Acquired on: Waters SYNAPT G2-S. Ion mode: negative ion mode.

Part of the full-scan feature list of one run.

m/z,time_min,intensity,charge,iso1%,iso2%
121.065,2.17,9.0e3,-,-,-
621.151,2.17,8.6e3,-,-,-
241.119,2.17,6.0e3,-,-,-
218.996,2.17,5.4e3,-,-,-
245.012,2.19,1.5e6,1,7,4
387.166,2.19,7.9e4,1,17,3
165.055,2.19,3.8e4,1,8,-
305.070,2.19,3.3e4,1,13,-
633.186,2.19,8.7e3,1,29,-
375.130,2.19,5.8e3,-,-,-
266.994,2.19,5.6e3,-,-,-
204.981,2.20,1.1e5,1,5,4
308.098,2.20,9.3e4,-,-,-
308.077,2.20,7.6e4,-,-,-
158.082,2.20,3.2e4,-,-,-
261.007,2.20,1.8e4,1,8,6
261.088,2.20,1.8e4,-,-,-
215.001,2.20,1.5e4,1,11,-
125.024,2.20,1.1e4,-,-,-
463.089,2.20,1.1e4,-,-,-
230.103,2.20,7.9e3,-,-,-
188.092,2.20,4.6e3,-,-,-
214.108,2.20,4.5e3,-,-,-
242.997,2.23,1.3e4,1,11,-
341.087,2.23,5.1e3,-,-,-
234.080,2.23,5.0e3,-,-,-
485.112,2.23,4.8e3,-,-,-
193.035,2.23,4.6e3,-,-,-
551.097,2.25,5.5e3,-,-,-
399.166,2.27,1.0e4,1,21,-
446.994,2.27,7.3e3,-,-,-
431.193,2.27,6.0e3,-,-,-
286.130,2.27,5.4e3,-,-,-
212.002,2.28,1.1e6,1,7,3
178.051,2.28,6.5e5,1,7,1
188.986,2.28,2.6e5,1,5,3
134.061,2.28,1.3e5,1,7,-
230.997,2.28,8.8e4,1,8,4
109.029,2.28,3.2e4,1,6,-
319.140,2.28,2.7e4,1,13,-
269.114,2.28,2.4e4,-,-,-
364.140,2.28,2.3e4,1,16,-
132.045,2.28,9.1e3,1,12,-
210.077,2.28,8.2e3,-,-,-
151.040,2.28,7.8e3,1,10,-
287.125,2.28,6.4e3,-,-,-
250.072,2.28,5.9e3,-,-,-
429.083,2.30,3.9e5,1,18,3
253.050,2.30,1.5e5,1,12,2
404.193,2.30,1.3e5,1,17,-
642.093,2.30,5.8e4,1,26,-
175.024,2.30,3.0e4,1,6,-
113.024,2.30,1.5e4,1,6,-
617.203,2.30,8.3e3,-,-,-
415.161,2.30,5.6e3,-,-,-
222.080,2.30,4.6e3,-,-,-
295.130,2.32,2.5e5,1,12,-
725.221,2.32,3.2e4,-,-,-
287.023,2.32,8.2e3,-,-,-
508.140,2.32,8.0e3,-,-,-
242.013,2.32,5.1e3,1,9,-
401.182,2.33,4.2e4,1,19,-
459.094,2.33,3.2e4,1,21,-
332.081,2.33,1.4e4,-,-,-
253.119,2.33,5.8e3,-,-,-
387.166,2.35,3.0e4,1,19,-
129.055,2.35,1.3e4,-,-,-
348.087,2.37,2.0e5,1,11,4
708.130,2.37,3.8e4,-,-,-
495.120,2.37,2.5e4,-,-,-
447.156,2.37,8.1e3,-,-,-
371.135,2.39,7.5e4,-,-,-
222.026,2.39,6.7e4,-,-,-
213.076,2.39,6.2e3,-,-,-
404.193,2.41,4.0e5,1,16,2
617.203,2.41,1.7e4,-,-,-
256.065,2.41,7.9e3,-,-,-
347.135,2.43,1.1e4,1,18,3
625.142,2.43,8.7e3,1,29,10
301.140,2.43,7.8e3,-,-,-
180.066,2.43,7.5e3,-,-,-
415.161,2.43,7.4e3,1,26,-
236.059,2.43,5.4e3,-,-,-
250.072,2.45,5.6e4,-,-,-
221.045,2.45,1.3e4,-,-,-
132.030,2.45,1.2e4,-,-,-
295.130,2.47,1.1e4,1,16,-
293.015,2.48,1.3e4,1,12,11
170.082,2.48,6.1e3,-,-,-
275.022,2.48,5.8e3,1,14,-
336.072,2.48,4.4e3,-,-,-
299.077,2.50,4.1e4,1,14,-
193.035,2.50,7.4e3,-,-,-
217.108,2.50,6.7e3,1,11,-
405.212,2.50,5.1e3,-,-,-
172.097,2.52,3.7e4,-,-,-
431.098,2.52,1.9e4,1,21,4
130.087,2.52,1.7e4,-,-,-
190.050,2.52,1.3e4,-,-,-
146.061,2.52,1.3e4,-,-,-
121.029,2.52,1.2e4,-,-,-
239.092,2.52,9.9e3,-,-,-
131.071,2.52,6.5e3,-,-,-
436.144,2.52,5.2e3,-,-,-
222.077,2.52,4.9e3,-,-,-
192.066,2.53,7.2e4,-,-,-
225.113,2.53,1.7e4,1,14,-
201.113,2.53,6.9e3,1,12,-
172.991,2.55,7.0e4,1,6,4
307.139,2.55,5.3e4,1,11,-
319.139,2.55,2.6e4,1,17,-
224.092,2.55,2.4e4,-,-,-
253.035,2.55,2.3e4,-,-,-
416.192,2.55,1.9e4,1,20,-
293.063,2.55,1.0e4,1,12,-
130.998,2.55,9.6e3,-,-,-
403.196,2.55,7.7e3,-,-,-
103.003,2.55,5.9e3,-,-,-
273.007,2.57,1.7e4,1,14,5
174.023,2.57,1.2e4,-,-,-
193.050,2.57,4.5e3,1,14,-
418.208,2.61,8.1e4,1,17,-
218.996,2.61,9.0e3,1,9,6
429.083,2.63,1.0e5,1,19,3
253.051,2.63,9.1e3,-,-,-
252.051,2.63,8.3e3,-,-,-
451.065,2.63,7.1e3,1,21,-
163.039,2.65,1.7e4,1,10,-
119.050,2.65,1.2e4,-,-,-
399.166,2.65,8.7e3,1,21,-
258.991,2.65,6.9e3,1,12,7
172.097,2.67,1.5e5,1,7,-
130.087,2.67,8.5e4,1,6,-
159.066,2.67,3.2e4,-,-,-
295.130,2.67,2.9e4,1,14,-
115.076,2.67,1.1e4,-,-,-
363.130,2.67,9.8e3,1,18,-
405.213,2.67,6.7e3,1,17,-
416.192,2.68,1.5e4,1,19,-
214.108,2.68,1.2e4,1,9,-
347.135,2.68,1.1e4,1,18,-
215.092,2.68,7.2e3,1,10,-
171.102,2.68,4.8e3,-,-,-
189.076,2.70,4.7e4,1,7,-
380.062,2.70,7.9e3,1,19,-
129.055,2.70,6.8e3,-,-,-
371.135,2.72,5.5e3,1,17,-
206.082,2.72,4.9e3,-,-,-
283.082,2.74,3.1e4,-,-,-
360.148,2.74,9.7e3,1,20,-
254.049,2.74,5.8e3,1,16,-
113.024,2.74,5.4e3,-,-,-
182.082,2.75,2.3e5,1,7,-
173.081,2.75,8.2e3,-,-,-
194.045,2.80,1.6e5,1,7,-
231.077,2.80,1.2e5,1,11,1
150.055,2.80,1.1e5,1,7,-
347.134,2.80,2.5e4,1,9,-
479.120,2.80,7.0e3,-,-,-
399.165,2.82,1.3e4,1,20,-
535.182,2.82,5.1e3,1,33,-
431.098,2.83,3.0e4,1,19,4
374.135,2.83,1.6e4,1,19,14
635.198,2.83,1.1e4,1,29,-
170.082,2.83,8.9e3,-,-,-
380.175,2.83,6.4e3,1,21,-
245.012,2.85,1.8e5,-,-,-
203.001,2.85,4.8e4,1,7,4
375.165,2.85,7.8e3,-,-,-
123.044,2.85,4.9e3,-,-,-
253.050,2.85,4.7e3,-,-,-
345.155,2.87,5.6e3,1,20,-
549.162,2.87,5.2e3,-,-,-
401.181,2.88,1.8e4,1,21,-
297.098,2.88,1.0e4,-,-,-
212.002,2.90,2.0e5,1,7,3
242.139,2.90,7.5e4,1,10,-
172.097,2.90,3.4e4,-,-,-
303.181,2.90,2.5e4,1,13,-
246.015,2.90,1.5e4,-,-,-
403.197,2.90,9.7e3,1,23,-
247.009,2.90,5.9e3,1,13,-
184.097,2.92,7.5e5,1,7,1
430.208,2.92,1.7e4,-,-,-
140.108,2.92,1.3e4,-,-,-
445.077,2.94,2.5e5,1,17,3
891.163,2.94,1.4e5,1,37,10
269.045,2.94,9.8e4,1,13,2
175.024,2.94,1.8e4,1,6,-
658.088,2.94,1.3e4,1,36,9
877.183,2.94,1.3e4,-,-,-
113.024,2.94,8.0e3,-,-,-
194.082,2.94,7.0e3,-,-,-
913.145,2.94,6.5e3,1,43,-
616.204,2.94,5.1e3,-,-,-
165.055,2.96,5.6e4,1,8,-
253.050,2.96,4.1e4,1,16,-
147.044,2.96,2.3e4,1,10,-
475.088,2.96,1.0e4,1,19,-
299.056,2.96,4.4e3,-,-,-
361.150,2.98,1.3e4,1,19,-
240.124,2.98,1.1e4,1,12,-
228.124,2.98,6.6e3,-,-,-
217.108,3.00,1.2e5,1,8,-
345.155,3.00,1.3e4,1,19,-
171.102,3.00,4.9e3,-,-,-
467.060,3.00,4.7e3,1,36,-
245.093,3.02,5.8e3,-,-,-
164.035,3.03,5.1e3,-,-,-
595.167,3.05,1.2e4,1,25,-
349.150,3.07,2.2e5,1,12,2
219.123,3.07,2.5e4,1,10,-
228.124,3.07,1.4e4,1,11,-
371.132,3.07,1.2e4,1,13,-
447.093,3.07,7.6e3,1,27,-
172.097,3.08,2.7e5,1,6,1
367.185,3.08,2.0e4,1,16,-
128.107,3.08,8.1e3,-,-,-
320.117,3.08,6.9e3,1,17,6
361.150,3.08,6.3e3,-,-,-
308.077,3.10,1.2e4,-,-,-
222.077,3.10,4.9e3,1,16,-
433.114,3.12,5.5e3,1,27,-
201.112,3.15,1.3e4,1,13,-
183.102,3.15,5.9e3,-,-,-
278.106,3.16,6.5e3,1,13,-
591.172,3.16,5.6e3,-,-,-
175.097,3.18,1.1e4,-,-,-
361.150,3.20,2.6e4,1,15,3
347.135,3.20,1.6e4,1,17,-
244.119,3.20,8.0e3,1,13,-
281.114,3.22,1.1e5,1,12,2
204.066,3.22,6.8e4,1,10,-
242.139,3.22,1.8e4,1,13,-
237.124,3.22,9.8e3,-,-,-
303.096,3.22,7.4e3,-,-,-
158.061,3.22,4.6e3,-,-,-
195.113,3.22,4.6e3,-,-,-
240.124,3.23,5.1e3,1,14,-
477.176,3.25,3.6e4,1,20,-
383.171,3.25,3.3e4,-,-,-
345.119,3.25,8.4e3,-,-,-
385.186,3.27,1.2e4,1,21,-
303.108,3.27,7.8e3,-,-,-
443.062,3.28,5.3e3,1,22,-
445.077,3.30,2.8e4,1,19,4
269.045,3.30,4.5e3,1,22,-
265.119,3.33,3.3e4,-,-,-
477.176,3.35,8.6e4,1,22,4
361.150,3.35,2.2e4,1,16,-
237.040,3.35,7.2e3,-,-,-
121.029,3.36,2.2e4,1,7,-
466.111,3.36,5.2e3,-,-,-
461.108,3.36,4.6e3,-,-,-
206.081,3.38,4.1e5,1,9,1
295.082,3.38,2.4e4,1,13,-
435.153,3.38,1.9e4,1,20,-
162.092,3.38,1.2e4,1,13,-
113.024,3.38,4.8e3,-,-,-
385.186,3.40,2.4e4,1,19,-
399.165,3.40,8.9e3,1,19,-
433.207,3.42,6.4e3,1,21,-
347.171,3.42,5.1e3,1,13,-
405.212,3.43,7.7e3,1,24,-
797.394,3.43,5.8e3,-,-,-
325.140,3.47,4.2e4,1,14,2
266.139,3.47,8.7e3,-,-,-
387.202,3.48,3.2e5,1,16,2
449.109,3.48,8.2e4,1,19,4
775.412,3.48,3.2e4,1,35,11
837.318,3.48,2.9e4,1,40,-
273.077,3.48,2.6e4,1,17,-
201.113,3.51,5.6e3,1,9,-
363.166,3.51,4.9e3,1,22,-
445.078,3.53,1.2e4,1,19,-
277.129,3.55,1.1e4,1,12,-
242.140,3.56,5.2e3,1,13,-
385.187,3.58,6.3e3,1,19,-
325.093,3.60,1.4e4,1,18,4
593.189,3.60,6.8e3,1,32,8
144.045,3.62,5.0e4,1,10,-
306.138,3.62,9.2e3,1,15,-
377.145,3.62,5.8e3,1,21,-
210.077,3.63,5.1e3,-,-,-
216.124,3.65,2.9e4,1,10,-
277.129,3.65,1.7e4,1,13,-
116.035,3.65,8.1e3,-,-,-
449.110,3.67,1.3e4,1,23,6
269.046,3.70,6.7e3,1,18,-
204.067,3.75,7.2e5,1,9,1
160.076,3.75,2.3e5,1,8,1
431.123,3.75,5.4e4,1,20,3
130.066,3.75,1.8e4,1,10,-
132.082,3.75,1.4e4,1,10,-
652.163,3.75,1.1e4,1,33,-
117.070,3.75,8.8e3,1,11,-
355.104,3.75,6.8e3,-,-,-
289.166,3.75,5.9e3,1,16,-
103.055,3.76,1.9e4,1,8,-
295.130,3.78,3.7e4,1,14,3
447.095,3.78,2.9e4,1,20,-
203.002,3.78,1.8e4,1,9,1
389.218,3.78,1.4e4,1,20,-
242.140,3.83,9.2e3,1,12,-
417.120,3.83,4.8e3,1,17,-
321.156,3.85,7.4e3,1,15,5
256.155,3.88,5.6e3,1,18,-
254.140,3.90,5.6e4,1,12,-
383.172,3.90,1.6e4,1,18,-
505.100,3.96,9.2e3,1,25,6
503.121,3.96,5.9e3,1,28,-
167.071,4.02,4.7e3,-,-,-
209.079,4.03,1.2e4,1,13,-
125.097,4.03,1.2e4,1,11,-
187.097,4.06,8.8e4,1,8,1
170.082,4.06,5.6e3,-,-,-
237.125,4.08,4.4e4,1,12,3
341.125,4.08,9.9e3,1,19,-
195.114,4.08,7.6e3,-,-,-
349.003,4.08,6.6e3,1,19,9
203.129,4.10,1.2e4,1,11,-
485.168,4.10,9.5e3,1,21,-
268.065,4.18,9.7e3,-,-,-
387.166,4.20,6.9e3,1,17,6
214.108,4.20,6.8e3,1,9,-
361.188,4.22,6.1e3,1,16,-
269.046,4.28,7.0e4,1,13,2
903.296,4.30,5.1e3,1,42,-
385.188,4.31,1.6e5,1,16,2
771.383,4.31,7.2e3,1,39,11
453.175,4.31,4.5e3,1,24,-
345.120,4.36,7.3e3,1,13,-
270.135,4.36,6.9e3,1,13,-
189.113,4.38,1.6e4,1,11,-
203.129,4.46,6.7e3,-,-,-
279.135,4.50,1.7e4,1,15,2
268.156,4.53,3.8e5,1,12,1
537.319,4.53,3.9e4,1,28,5
559.301,4.53,2.2e4,1,26,6
336.143,4.53,6.4e3,1,19,-
477.259,4.56,6.6e3,1,22,-
186.113,4.58,1.1e5,1,8,-
395.217,4.58,1.3e4,1,21,-
254.140,4.63,5.6e3,1,17,-
267.160,4.66,5.1e3,-,-,-
263.129,4.68,5.6e3,1,19,-
261.113,4.70,1.1e4,1,16,-
225.077,4.70,6.6e3,1,15,-
361.150,4.71,5.0e3,1,20,-
373.187,4.86,1.6e5,1,15,2
747.381,4.86,2.0e4,1,38,9
441.174,4.86,8.5e3,1,24,5
769.363,4.86,8.1e3,1,40,9
264.073,4.86,6.6e3,1,17,-
263.129,4.91,7.5e3,1,19,-
323.117,4.98,2.5e4,1,13,4
155.107,4.98,1.1e4,1,7,-
387.202,4.98,8.1e3,1,21,4
269.045,4.99,4.5e3,-,-,-
259.097,5.01,1.2e4,-,-,-
387.166,5.03,6.9e3,1,19,3
349.002,5.06,1.2e4,1,16,7
256.155,5.06,6.5e3,1,12,-
266.140,5.11,5.8e3,1,15,-
383.171,5.18,2.7e4,1,19,3
203.128,5.18,8.8e3,1,8,-
452.196,5.19,4.7e3,1,28,6
153.019,5.24,1.5e4,-,-,-
186.113,5.36,1.0e4,1,12,-
203.128,5.38,1.3e4,1,11,-
449.109,5.39,6.0e3,1,25,7
253.050,5.43,3.3e5,1,12,1
155.107,5.44,1.1e4,1,11,-
199.097,5.44,5.9e3,1,10,-
221.079,5.44,5.4e3,1,17,-
301.128,5.56,5.3e3,1,17,-
689.003,5.58,7.4e3,1,33,14
375.165,5.59,1.2e4,1,19,-
385.186,5.59,1.0e4,1,19,-
333.007,5.61,6.7e5,1,12,4
443.097,5.64,1.7e4,1,24,-
155.107,5.68,9.6e3,-,-,-
199.097,5.68,5.8e3,-,-,-
198.113,5.72,2.3e4,1,10,-
467.212,5.74,9.2e3,1,26,-
421.207,5.74,5.7e3,-,-,-
391.196,5.81,4.6e3,-,-,-
419.227,5.83,1.2e4,1,23,-
269.175,5.83,6.1e3,-,-,-
201.112,5.84,2.1e5,1,8,1
139.112,5.84,1.6e4,1,9,-
275.092,5.84,1.3e4,-,-,-
223.094,5.84,1.3e4,1,10,-
387.202,5.84,1.1e4,1,18,-
290.999,5.84,8.7e3,1,11,10
363.017,5.84,8.7e3,1,19,6
198.113,5.84,4.7e3,-,-,-
703.366,5.86,2.2e4,1,34,8
256.154,5.86,1.9e4,-,-,-
283.060,5.86,5.0e3,1,18,26
